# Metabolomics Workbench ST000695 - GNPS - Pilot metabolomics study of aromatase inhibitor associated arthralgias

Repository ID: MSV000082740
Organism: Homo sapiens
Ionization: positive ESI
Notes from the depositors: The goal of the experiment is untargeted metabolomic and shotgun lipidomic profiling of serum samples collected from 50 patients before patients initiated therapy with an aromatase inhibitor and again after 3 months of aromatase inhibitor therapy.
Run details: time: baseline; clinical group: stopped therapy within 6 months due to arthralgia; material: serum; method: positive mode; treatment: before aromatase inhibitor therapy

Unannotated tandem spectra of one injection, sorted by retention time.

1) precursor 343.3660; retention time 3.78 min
| m/z | rel. int. |
|---|---|
| 343.363 | 8 |
| 298.311 | 100 |
| 240.234 | 23 |
| 238.993 | 6 |
| 163.076 | 13 |

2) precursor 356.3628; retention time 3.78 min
| m/z | rel. int. |
|---|---|
| 356.359 | 25 |
| 339.347 | 100 |
| 339.268 | 5 |
| 338.338 | 4 |
| 338.327 | 4 |
| 322.320 | 16 |
| 304.308 | 8 |
| 298.302 | 3 |
| 253.151 | 12 |
| 136.122 | 3 |
| 59.063 | 64 |

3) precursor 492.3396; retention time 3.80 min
| m/z | rel. int. |
|---|---|
| 492.340 | 100 |
| 475.347 | 3 |
| 475.299 | 38 |
| 457.320 | 9 |
| 433.279 | 7 |
| 419.233 | 19 |
| 363.168 | 29 |
| 307.109 | 12 |
| 251.047 | 5 |
| 195.035 | 42 |
| 116.966 | 7 |

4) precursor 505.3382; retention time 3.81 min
| m/z | rel. int. |
|---|---|
| 505.343 | 100 |
| 496.878 | 15 |
| 338.218 | 5 |
| 195.039 | 11 |
| 59.063 | 32 |

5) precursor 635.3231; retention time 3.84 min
| m/z | rel. int. |
|---|---|
| 635.325 | 100 |
| 600.497 | 3 |
| 579.270 | 17 |
| 579.241 | 3 |
| 549.261 | 2 |
| 538.451 | 3 |
| 523.201 | 15 |
| 467.136 | 11 |
| 417.160 | 2 |
| 361.107 | 4 |
| 279.111 | 4 |
| 271.205 | 5 |
| 219.174 | 3 |
| 163.113 | 2 |

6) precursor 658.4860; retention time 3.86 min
| m/z | rel. int. |
|---|---|
| 658.488 | 100 |
| 623.484 | 2 |
| 598.439 | 6 |
| 598.411 | 1 |
| 598.390 | 1 |
| 459.267 | 5 |
| 459.251 | 3 |
| 318.171 | 2 |
| 195.041 | 1 |
| 177.092 | 24 |
| 133.082 | 1 |
| 133.065 | 2 |
| 100.116 | 1 |
| 89.057 | 1 |

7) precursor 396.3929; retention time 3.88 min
| m/z | rel. int. |
|---|---|
| 396.393 | 41 |
| 379.211 | 34 |
| 336.328 | 7 |
| 336.186 | 3 |
| 261.149 | 12 |
| 249.075 | 11 |
| 149.022 | 75 |
| 119.069 | 3 |
| 113.134 | 6 |
| 101.060 | 10 |
| 71.086 | 4 |
| 59.063 | 100 |
| 57.072 | 4 |
| 55.058 | 3 |

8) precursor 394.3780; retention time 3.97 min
| m/z | rel. int. |
|---|---|
| 394.380 | 46 |
| 377.333 | 10 |
| 377.223 | 3 |
| 232.990 | 13 |
| 195.119 | 11 |
| 149.023 | 2 |
| 133.088 | 3 |
| 59.062 | 100 |

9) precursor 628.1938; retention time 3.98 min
| m/z | rel. int. |
|---|---|
| 628.194 | 57 |
| 611.168 | 5 |
| 593.156 | 7 |
| 445.120 | 23 |
| 429.087 | 17 |
| 371.102 | 100 |
| 355.070 | 93 |
| 341.020 | 15 |
| 297.082 | 6 |
| 285.010 | 4 |
| 281.052 | 16 |
| 266.998 | 16 |
| 223.063 | 23 |
| 207.031 | 5 |

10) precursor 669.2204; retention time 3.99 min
| m/z | rel. int. |
|---|---|
| 669.227 | 100 |
| 652.347 | 28 |
| 609.078 | 10 |
| 355.064 | 3 |
| 59.071 | 5 |
| 59.063 | 30 |

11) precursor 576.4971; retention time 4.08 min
| m/z | rel. int. |
|---|---|
| 576.494 | 71 |
| 559.470 | 100 |
| 541.462 | 14 |
| 531.276 | 3 |
| 523.457 | 8 |
| 520.106 | 3 |
| 496.425 | 2 |
| 479.082 | 8 |
| 447.348 | 5 |
| 417.371 | 2 |
| 279.233 | 60 |
| 209.156 | 2 |
| 137.131 | 3 |
| 95.086 | 3 |

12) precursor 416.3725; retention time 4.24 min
| m/z | rel. int. |
|---|---|
| 416.373 | 100 |
| 399.339 | 26 |
| 399.319 | 6 |
| 399.245 | 33 |
| 381.323 | 4 |
| 299.162 | 11 |
| 273.202 | 3 |
| 243.098 | 4 |
| 199.069 | 6 |
| 129.052 | 5 |
| 119.086 | 4 |
| 111.046 | 5 |
| 109.106 | 5 |
| 97.098 | 4 |

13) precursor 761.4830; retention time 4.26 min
| m/z | rel. int. |
|---|---|
| 761.483 | 100 |
| 744.468 | 8 |
| 688.399 | 2 |
| 688.382 | 3 |
| 632.331 | 2 |
| 219.174 | 73 |
| 203.143 | 2 |
| 184.072 | 4 |
| 179.108 | 3 |

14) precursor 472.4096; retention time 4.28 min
| m/z | rel. int. |
|---|---|
| 472.409 | 86 |
| 455.319 | 36 |
| 437.413 | 13 |
| 437.385 | 10 |
| 436.309 | 10 |
| 413.264 | 40 |
| 412.288 | 43 |
| 409.409 | 15 |
| 370.282 | 13 |
| 370.264 | 26 |
| 360.164 | 17 |
| 352.257 | 100 |
| 351.258 | 58 |
| 59.064 | 46 |

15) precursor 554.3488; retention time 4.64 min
| m/z | rel. int. |
|---|---|
| 554.352 | 28 |
| 494.271 | 3 |
| 465.036 | 5 |
| 371.111 | 10 |
| 355.083 | 22 |
| 223.066 | 6 |
| 217.016 | 100 |

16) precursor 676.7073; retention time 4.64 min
| m/z | rel. int. |
|---|---|
| 339.346 | 94 |
| 338.343 | 100 |
| 322.321 | 12 |
| 321.316 | 12 |
| 304.311 | 5 |
| 303.305 | 6 |

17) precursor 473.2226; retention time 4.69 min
| m/z | rel. int. |
|---|---|
| 473.222 | 42 |
| 417.160 | 100 |
| 361.097 | 11 |
| 305.033 | 5 |
| 229.002 | 4 |
| 210.991 | 2 |
| 165.030 | 4 |
| 147.116 | 3 |
| 147.020 | 10 |

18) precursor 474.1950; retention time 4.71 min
| m/z | rel. int. |
|---|---|
| 439.322 | 3 |
| 418.257 | 2 |
| 418.163 | 100 |
| 417.159 | 20 |
| 362.196 | 3 |
| 362.098 | 9 |
| 361.096 | 4 |
| 305.034 | 3 |
| 229.001 | 3 |
| 210.992 | 2 |
| 165.032 | 3 |
| 148.024 | 2 |
| 147.116 | 2 |
| 147.021 | 8 |

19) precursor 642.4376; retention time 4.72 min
| m/z | rel. int. |
|---|---|
| 642.439 | 73 |
| 625.457 | 7 |
| 625.406 | 100 |
| 625.314 | 23 |
| 512.190 | 6 |
| 505.348 | 47 |
| 491.340 | 5 |
| 487.351 | 7 |
| 487.330 | 9 |
| 385.296 | 31 |
| 367.276 | 3 |
| 239.237 | 9 |
| 119.085 | 19 |
| 105.072 | 6 |

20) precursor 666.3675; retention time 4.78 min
| m/z | rel. int. |
|---|---|
| 666.368 | 98 |
| 621.310 | 100 |
| 565.246 | 8 |
| 509.182 | 12 |
| 453.121 | 3 |
| 433.154 | 2 |
| 335.177 | 2 |

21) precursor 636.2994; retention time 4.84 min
| m/z | rel. int. |
|---|---|
| 621.308 | 100 |
| 619.306 | 72 |
| 619.283 | 68 |
| 565.250 | 18 |
| 522.962 | 5 |
| 509.176 | 15 |
| 494.927 | 30 |
| 337.166 | 14 |
| 337.145 | 13 |

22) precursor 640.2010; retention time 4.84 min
| m/z | rel. int. |
|---|---|
| 623.315 | 100 |
| 622.313 | 15 |
| 567.254 | 19 |
| 566.250 | 7 |
| 511.192 | 21 |
| 510.188 | 14 |
| 509.184 | 2 |
| 455.128 | 5 |
| 454.127 | 4 |
| 337.183 | 2 |
| 336.181 | 3 |
| 280.118 | 2 |
| 279.114 | 2 |
| 223.052 | 2 |

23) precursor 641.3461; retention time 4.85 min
| m/z | rel. int. |
|---|---|
| 641.345 | 15 |
| 624.319 | 100 |
| 623.316 | 7 |
| 568.256 | 13 |
| 567.253 | 5 |
| 512.194 | 13 |
| 511.191 | 9 |
| 510.191 | 2 |
| 456.130 | 2 |
| 455.130 | 3 |

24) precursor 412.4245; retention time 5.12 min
| m/z | rel. int. |
|---|---|
| 412.425 | 94 |
| 395.386 | 10 |
| 395.359 | 5 |
| 395.266 | 14 |
| 354.375 | 6 |
| 352.044 | 7 |
| 311.013 | 4 |
| 310.979 | 4 |
| 293.002 | 10 |
| 250.997 | 4 |
| 232.982 | 6 |
| 218.020 | 5 |
| 100.113 | 6 |
| 59.063 | 100 |

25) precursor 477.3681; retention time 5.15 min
| m/z | rel. int. |
|---|---|
| 477.372 | 100 |
| 417.156 | 83 |
| 361.102 | 30 |
| 335.176 | 42 |
| 305.037 | 15 |
| 279.116 | 24 |
| 271.209 | 8 |
| 271.198 | 8 |
| 223.051 | 18 |
| 215.149 | 14 |
| 213.162 | 9 |
| 196.042 | 16 |
| 195.038 | 13 |
| 59.063 | 41 |

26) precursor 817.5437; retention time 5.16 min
| m/z | rel. int. |
|---|---|
| 817.550 | 100 |
| 800.544 | 5 |
| 800.514 | 11 |
| 744.462 | 28 |
| 688.393 | 52 |
| 632.333 | 20 |
| 582.370 | 4 |
| 576.273 | 10 |
| 526.288 | 12 |
| 470.229 | 9 |
| 364.193 | 5 |
| 219.175 | 21 |
| 179.106 | 5 |
| 163.114 | 7 |

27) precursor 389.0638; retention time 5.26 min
| m/z | rel. int. |
|---|---|
| 389.069 | 6 |
| 371.058 | 20 |
| 195.037 | 100 |
| 134.979 | 4 |
| 116.968 | 27 |

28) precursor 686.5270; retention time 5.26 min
| m/z | rel. int. |
|---|---|
| 686.536 | 53 |
| 675.544 | 100 |
| 675.507 | 8 |
| 645.296 | 10 |
| 638.460 | 40 |
| 638.434 | 10 |
| 514.455 | 28 |
| 492.471 | 7 |
| 474.464 | 5 |
| 341.014 | 4 |
| 281.054 | 4 |
| 184.074 | 32 |

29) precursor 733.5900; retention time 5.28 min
| m/z | rel. int. |
|---|---|
| 733.590 | 31 |
| 675.543 | 100 |
| 184.072 | 34 |

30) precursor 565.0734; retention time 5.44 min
| m/z | rel. int. |
|---|---|
| 565.081 | 10 |
| 371.054 | 100 |
| 329.010 | 14 |
| 310.995 | 3 |
| 195.034 | 20 |
| 159.015 | 2 |
| 116.967 | 2 |

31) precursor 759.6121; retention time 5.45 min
| m/z | rel. int. |
|---|---|
| 701.559 | 100 |
| 184.073 | 21 |

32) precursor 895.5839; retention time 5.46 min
| m/z | rel. int. |
|---|---|
| 895.590 | 13 |
| 701.555 | 100 |
| 184.073 | 18 |

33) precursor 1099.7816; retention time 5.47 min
| m/z | rel. int. |
|---|---|
| 1099.793 | 100 |
| 724.557 | 32 |
| 723.566 | 20 |
| 723.532 | 52 |
| 708.514 | 6 |
| 701.566 | 11 |
| 697.531 | 6 |
| 664.473 | 8 |
| 541.483 | 2 |

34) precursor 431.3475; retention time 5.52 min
| m/z | rel. int. |
|---|---|
| 413.348 | 15 |
| 403.367 | 22 |
| 375.282 | 10 |
| 237.084 | 100 |
| 207.099 | 18 |
| 203.103 | 13 |
| 195.036 | 62 |
| 193.088 | 16 |
| 189.093 | 19 |
| 167.089 | 11 |
| 167.071 | 66 |
| 165.090 | 14 |
| 151.074 | 18 |
| 116.969 | 29 |

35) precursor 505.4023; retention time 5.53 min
| m/z | rel. int. |
|---|---|
| 505.400 | 100 |
| 195.031 | 5 |
| 59.062 | 58 |

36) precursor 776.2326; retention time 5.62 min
| m/z | rel. int. |
|---|---|
| 776.233 | 100 |
| 741.197 | 14 |
| 519.139 | 5 |
| 503.112 | 13 |
| 445.120 | 24 |
| 429.087 | 19 |
| 415.036 | 5 |
| 371.101 | 37 |
| 355.069 | 35 |
| 341.018 | 13 |
| 297.081 | 5 |
| 281.050 | 12 |
| 223.064 | 6 |
| 184.072 | 12 |

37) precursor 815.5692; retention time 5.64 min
| m/z | rel. int. |
|---|---|
| 815.566 | 100 |
| 798.545 | 11 |
| 798.493 | 2 |
| 757.544 | 11 |
| 756.518 | 3 |
| 711.516 | 2 |
| 580.342 | 4 |
| 362.175 | 4 |
| 233.190 | 15 |
| 219.173 | 39 |
| 195.035 | 27 |
| 185.075 | 2 |
| 184.073 | 9 |
| 116.967 | 2 |

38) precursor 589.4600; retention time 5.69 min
| m/z | rel. int. |
|---|---|
| 589.463 | 100 |
| 572.426 | 2 |
| 572.372 | 4 |
| 531.414 | 3 |
| 203.141 | 2 |
| 195.041 | 10 |
| 124.084 | 1 |
| 59.062 | 16 |

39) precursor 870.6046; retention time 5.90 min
| m/z | rel. int. |
|---|---|
| 870.598 | 100 |
| 812.630 | 1 |
| 812.599 | 2 |
| 812.566 | 1 |
| 811.440 | 2 |
| 756.520 | 1 |
| 726.590 | 1 |
| 704.585 | 1 |
| 676.550 | 2 |
| 584.412 | 1 |
| 262.053 | 1 |
| 184.073 | 16 |

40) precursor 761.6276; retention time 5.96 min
| m/z | rel. int. |
|---|---|
| 761.625 | 13 |
| 703.576 | 100 |
| 184.073 | 24 |

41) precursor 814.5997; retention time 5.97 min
| m/z | rel. int. |
|---|---|
| 814.606 | 16 |
| 756.554 | 100 |
| 184.073 | 12 |

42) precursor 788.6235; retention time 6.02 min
| m/z | rel. int. |
|---|---|
| 788.625 | 100 |
| 780.550 | 1 |
| 770.617 | 1 |
| 730.537 | 11 |
| 647.503 | 8 |
| 184.074 | 18 |

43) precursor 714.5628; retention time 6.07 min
| m/z | rel. int. |
|---|---|
| 703.574 | 33 |
| 666.480 | 12 |
| 573.485 | 100 |
| 542.490 | 7 |
| 184.072 | 19 |

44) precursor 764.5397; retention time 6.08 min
| m/z | rel. int. |
|---|---|
| 764.532 | 80 |
| 725.549 | 4 |
| 706.535 | 100 |
| 623.502 | 49 |
| 337.272 | 4 |
| 184.072 | 24 |

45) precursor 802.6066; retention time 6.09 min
| m/z | rel. int. |
|---|---|
| 744.551 | 100 |
| 743.460 | 19 |
| 619.471 | 20 |
| 597.487 | 2 |
| 220.179 | 4 |
| 219.174 | 9 |
| 184.073 | 15 |

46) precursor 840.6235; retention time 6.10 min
| m/z | rel. int. |
|---|---|
| 840.614 | 24 |
| 782.568 | 100 |
| 184.073 | 12 |

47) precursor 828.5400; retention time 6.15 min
| m/z | rel. int. |
|---|---|
| 828.551 | 100 |
| 770.563 | 2 |
| 769.474 | 11 |
| 645.484 | 10 |
| 623.503 | 1 |
| 184.074 | 2 |

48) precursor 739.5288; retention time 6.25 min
| m/z | rel. int. |
|---|---|
| 732.579 | 7 |
| 732.553 | 12 |
| 732.505 | 10 |
| 680.495 | 100 |
| 598.509 | 7 |
| 598.480 | 26 |
| 556.507 | 54 |
| 186.078 | 6 |
| 185.068 | 7 |
| 184.071 | 11 |

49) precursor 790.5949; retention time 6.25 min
| m/z | rel. int. |
|---|---|
| 757.558 | 7 |
| 756.551 | 8 |
| 732.554 | 100 |
| 369.352 | 5 |
| 184.073 | 26 |

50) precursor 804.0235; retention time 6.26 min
| m/z | rel. int. |
|---|---|
| 784.575 | 33 |
| 783.568 | 100 |
| 782.566 | 83 |
| 745.548 | 3 |
| 185.076 | 7 |
| 184.072 | 57 |

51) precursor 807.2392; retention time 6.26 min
| m/z | rel. int. |
|---|---|
| 804.975 | 3 |
| 803.972 | 2 |
| 185.076 | 10 |
| 184.073 | 100 |
| 125.000 | 5 |
| 86.097 | 3 |

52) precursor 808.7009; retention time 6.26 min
| m/z | rel. int. |
|---|---|
| 805.978 | 14 |
| 186.077 | 18 |
| 185.076 | 46 |
| 184.073 | 100 |
| 124.999 | 4 |
| 86.097 | 2 |

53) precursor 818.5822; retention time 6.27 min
| m/z | rel. int. |
|---|---|
| 818.572 | 100 |
| 811.586 | 7 |
| 808.575 | 46 |
| 807.568 | 50 |
| 806.569 | 40 |
| 769.458 | 7 |
| 760.579 | 8 |
| 647.479 | 4 |
| 646.484 | 6 |
| 645.486 | 10 |
| 629.548 | 5 |
| 550.341 | 5 |
| 478.332 | 6 |
| 184.073 | 38 |

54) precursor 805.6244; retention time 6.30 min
| m/z | rel. int. |
|---|---|
| 785.578 | 15 |
| 784.565 | 21 |
| 783.568 | 15 |
| 782.568 | 55 |
| 769.481 | 6 |
| 746.478 | 100 |
| 745.493 | 5 |
| 745.471 | 12 |
| 645.489 | 8 |
| 622.489 | 99 |
| 621.481 | 25 |
| 600.510 | 12 |
| 184.072 | 97 |
| 146.981 | 6 |

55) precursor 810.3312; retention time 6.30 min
| m/z | rel. int. |
|---|---|
| 770.564 | 3 |
| 187.079 | 4 |
| 186.077 | 15 |
| 185.076 | 26 |
| 184.073 | 100 |
| 125.000 | 3 |

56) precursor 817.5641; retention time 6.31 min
| m/z | rel. int. |
|---|---|
| 808.570 | 3 |
| 806.563 | 3 |
| 784.587 | 3 |
| 783.573 | 5 |
| 782.576 | 3 |
| 759.569 | 100 |
| 758.567 | 9 |
| 185.075 | 3 |
| 184.072 | 19 |

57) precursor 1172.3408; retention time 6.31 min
| m/z | rel. int. |
|---|---|
| 1172.333 | 66 |
| 806.564 | 18 |
| 804.551 | 100 |
| 784.536 | 9 |
| 783.588 | 14 |
| 782.566 | 83 |
| 780.544 | 67 |
| 770.560 | 8 |
| 758.568 | 42 |
| 756.541 | 6 |
| 745.494 | 7 |
| 732.545 | 8 |
| 721.455 | 9 |
| 184.074 | 17 |

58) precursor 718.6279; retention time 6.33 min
| m/z | rel. int. |
|---|---|
| 700.584 | 3 |
| 185.076 | 18 |
| 184.073 | 100 |

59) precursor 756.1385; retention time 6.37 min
| m/z | rel. int. |
|---|---|
| 735.555 | 6 |
| 262.253 | 3 |
| 185.093 | 3 |
| 185.075 | 5 |
| 184.099 | 8 |
| 184.073 | 100 |

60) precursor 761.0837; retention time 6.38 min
| m/z | rel. int. |
|---|---|
| 186.077 | 12 |
| 185.076 | 31 |
| 184.073 | 100 |
| 124.999 | 4 |
| 86.097 | 2 |

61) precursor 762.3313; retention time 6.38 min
| m/z | rel. int. |
|---|---|
| 760.136 | 4 |
| 759.571 | 3 |
| 758.577 | 4 |
| 187.080 | 7 |
| 186.077 | 40 |
| 185.076 | 45 |
| 184.073 | 100 |
| 124.999 | 3 |

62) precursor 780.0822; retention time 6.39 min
| m/z | rel. int. |
|---|---|
| 760.574 | 49 |
| 759.571 | 100 |
| 758.568 | 74 |
| 597.483 | 2 |
| 185.076 | 6 |
| 184.073 | 55 |

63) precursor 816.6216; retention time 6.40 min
| m/z | rel. int. |
|---|---|
| 816.618 | 17 |
| 758.568 | 100 |
| 184.073 | 13 |

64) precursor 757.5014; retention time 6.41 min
| m/z | rel. int. |
|---|---|
| 755.535 | 2 |
| 755.122 | 6 |
| 575.496 | 2 |
| 185.076 | 14 |
| 184.073 | 100 |
| 125.000 | 3 |

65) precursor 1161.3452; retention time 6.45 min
| m/z | rel. int. |
|---|---|
| 1161.345 | 15 |
| 806.570 | 28 |
| 805.560 | 5 |
| 804.552 | 6 |
| 784.579 | 2 |
| 783.571 | 7 |
| 782.569 | 79 |
| 781.555 | 10 |
| 780.552 | 14 |
| 760.576 | 4 |
| 759.573 | 12 |
| 758.568 | 100 |
| 184.073 | 9 |

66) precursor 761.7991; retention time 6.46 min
| m/z | rel. int. |
|---|---|
| 759.137 | 6 |
| 187.080 | 4 |
| 186.078 | 32 |
| 185.076 | 43 |
| 184.073 | 100 |
| 125.000 | 2 |

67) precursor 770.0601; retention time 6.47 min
| m/z | rel. int. |
|---|---|
| 770.060 | 18 |
| 762.582 | 6 |
| 761.585 | 7 |
| 760.578 | 10 |
| 759.572 | 84 |
| 758.567 | 100 |
| 722.477 | 14 |
| 721.477 | 19 |
| 598.487 | 9 |
| 597.485 | 17 |
| 580.537 | 42 |
| 579.531 | 5 |
| 575.502 | 5 |
| 184.072 | 47 |

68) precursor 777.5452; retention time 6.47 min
| m/z | rel. int. |
|---|---|
| 777.543 | 100 |
| 760.580 | 1 |
| 759.573 | 3 |
| 758.566 | 12 |
| 754.587 | 1 |
| 737.445 | 4 |
| 664.261 | 2 |
| 649.423 | 4 |
| 637.423 | 2 |
| 575.498 | 5 |
| 502.330 | 11 |
| 478.328 | 8 |
| 443.249 | 1 |
| 184.073 | 5 |

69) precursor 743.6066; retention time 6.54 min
| m/z | rel. int. |
|---|---|
| 743.598 | 100 |
| 725.598 | 1 |
| 602.520 | 58 |
| 601.519 | 5 |
| 184.073 | 31 |

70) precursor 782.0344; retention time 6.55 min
| m/z | rel. int. |
|---|---|
| 761.577 | 6 |
| 760.576 | 11 |
| 759.573 | 13 |
| 758.573 | 7 |
| 722.480 | 5 |
| 598.486 | 4 |
| 185.077 | 2 |
| 184.073 | 100 |
| 125.000 | 2 |

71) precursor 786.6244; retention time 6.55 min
| m/z | rel. int. |
|---|---|
| 784.059 | 8 |
| 186.078 | 16 |
| 185.076 | 42 |
| 184.073 | 100 |
| 125.000 | 3 |

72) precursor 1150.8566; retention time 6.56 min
| m/z | rel. int. |
|---|---|
| 785.584 | 27 |
| 784.581 | 53 |
| 783.572 | 3 |
| 760.572 | 4 |
| 759.571 | 50 |
| 758.568 | 100 |
| 184.073 | 10 |

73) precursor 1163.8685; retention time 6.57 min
| m/z | rel. int. |
|---|---|
| 786.589 | 3 |
| 785.585 | 56 |
| 784.584 | 100 |
| 783.572 | 4 |
| 782.566 | 2 |
| 760.573 | 4 |
| 759.571 | 30 |
| 758.567 | 56 |
| 184.073 | 10 |

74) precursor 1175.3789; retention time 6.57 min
| m/z | rel. int. |
|---|---|
| 809.587 | 4 |
| 808.579 | 44 |
| 807.571 | 9 |
| 806.563 | 10 |
| 786.587 | 6 |
| 785.586 | 24 |
| 784.582 | 100 |
| 783.569 | 6 |
| 782.565 | 24 |
| 759.570 | 9 |
| 758.566 | 43 |
| 747.571 | 6 |
| 746.565 | 6 |
| 184.073 | 10 |

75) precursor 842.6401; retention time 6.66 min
| m/z | rel. int. |
|---|---|
| 842.637 | 15 |
| 784.583 | 100 |
| 184.073 | 11 |

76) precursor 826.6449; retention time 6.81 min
| m/z | rel. int. |
|---|---|
| 826.642 | 24 |
| 768.589 | 100 |
| 184.073 | 15 |

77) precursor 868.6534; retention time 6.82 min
| m/z | rel. int. |
|---|---|
| 868.643 | 14 |
| 810.601 | 100 |
| 184.073 | 11 |

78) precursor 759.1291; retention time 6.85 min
| m/z | rel. int. |
|---|---|
| 185.076 | 7 |
| 184.073 | 100 |
| 125.000 | 3 |

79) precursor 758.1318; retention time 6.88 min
| m/z | rel. int. |
|---|---|
| 184.073 | 100 |
| 124.999 | 3 |

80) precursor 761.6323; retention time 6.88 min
| m/z | rel. int. |
|---|---|
| 759.146 | 17 |
| 497.343 | 3 |
| 496.340 | 3 |
| 185.075 | 41 |
| 184.961 | 4 |
| 184.073 | 100 |
| 125.000 | 8 |
| 86.098 | 4 |

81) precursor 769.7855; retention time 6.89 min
| m/z | rel. int. |
|---|---|
| 762.589 | 5 |
| 761.588 | 99 |
| 760.585 | 100 |
| 628.538 | 5 |
| 185.076 | 9 |
| 184.073 | 59 |

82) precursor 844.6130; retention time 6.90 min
| m/z | rel. int. |
|---|---|
| 844.619 | 100 |
| 841.923 | 1 |
| 837.653 | 1 |
| 837.607 | 12 |
| 836.605 | 33 |
| 835.601 | 37 |
| 834.600 | 17 |
| 786.598 | 30 |
| 185.075 | 1 |
| 184.073 | 25 |

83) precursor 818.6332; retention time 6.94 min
| m/z | rel. int. |
|---|---|
| 810.600 | 2 |
| 760.585 | 100 |
| 184.073 | 23 |

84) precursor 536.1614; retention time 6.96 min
| m/z | rel. int. |
|---|---|
| 536.166 | 100 |
| 519.139 | 25 |
| 503.107 | 34 |
| 415.036 | 25 |
| 341.018 | 11 |
| 326.967 | 16 |
| 299.063 | 14 |
| 281.052 | 92 |
| 265.019 | 3 |
| 223.063 | 4 |
| 221.085 | 6 |
| 149.046 | 7 |
| 147.065 | 9 |
| 73.048 | 3 |

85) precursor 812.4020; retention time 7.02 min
| m/z | rel. int. |
|---|---|
| 810.000 | 4 |
| 186.078 | 7 |
| 185.076 | 23 |
| 184.073 | 100 |
| 124.999 | 2 |

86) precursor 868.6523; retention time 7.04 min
| m/z | rel. int. |
|---|---|
| 868.654 | 17 |
| 810.602 | 100 |
| 184.073 | 10 |

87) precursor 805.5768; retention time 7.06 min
| m/z | rel. int. |
|---|---|
| 805.574 | 100 |
| 787.605 | 7 |
| 786.597 | 20 |
| 783.592 | 2 |
| 782.591 | 2 |
| 765.488 | 2 |
| 760.590 | 3 |
| 718.604 | 2 |
| 663.434 | 6 |
| 603.532 | 2 |
| 506.352 | 7 |
| 504.318 | 2 |
| 502.333 | 9 |
| 184.073 | 10 |

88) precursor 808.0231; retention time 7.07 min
| m/z | rel. int. |
|---|---|
| 788.605 | 30 |
| 787.603 | 100 |
| 786.600 | 88 |
| 185.075 | 5 |
| 184.073 | 56 |

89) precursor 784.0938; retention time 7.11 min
| m/z | rel. int. |
|---|---|
| 763.591 | 7 |
| 762.599 | 4 |
| 762.574 | 3 |
| 761.591 | 7 |
| 760.578 | 3 |
| 724.493 | 2 |
| 185.076 | 7 |
| 184.073 | 100 |
| 124.998 | 3 |

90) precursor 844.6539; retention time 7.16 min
| m/z | rel. int. |
|---|---|
| 844.651 | 16 |
| 786.598 | 100 |
| 184.073 | 11 |

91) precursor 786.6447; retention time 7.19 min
| m/z | rel. int. |
|---|---|
| 784.079 | 24 |
| 603.533 | 3 |
| 524.372 | 8 |
| 506.361 | 2 |
| 502.329 | 3 |
| 185.168 | 3 |
| 185.068 | 3 |
| 184.963 | 7 |
| 184.850 | 3 |
| 184.074 | 100 |
| 125.000 | 9 |
| 86.098 | 4 |
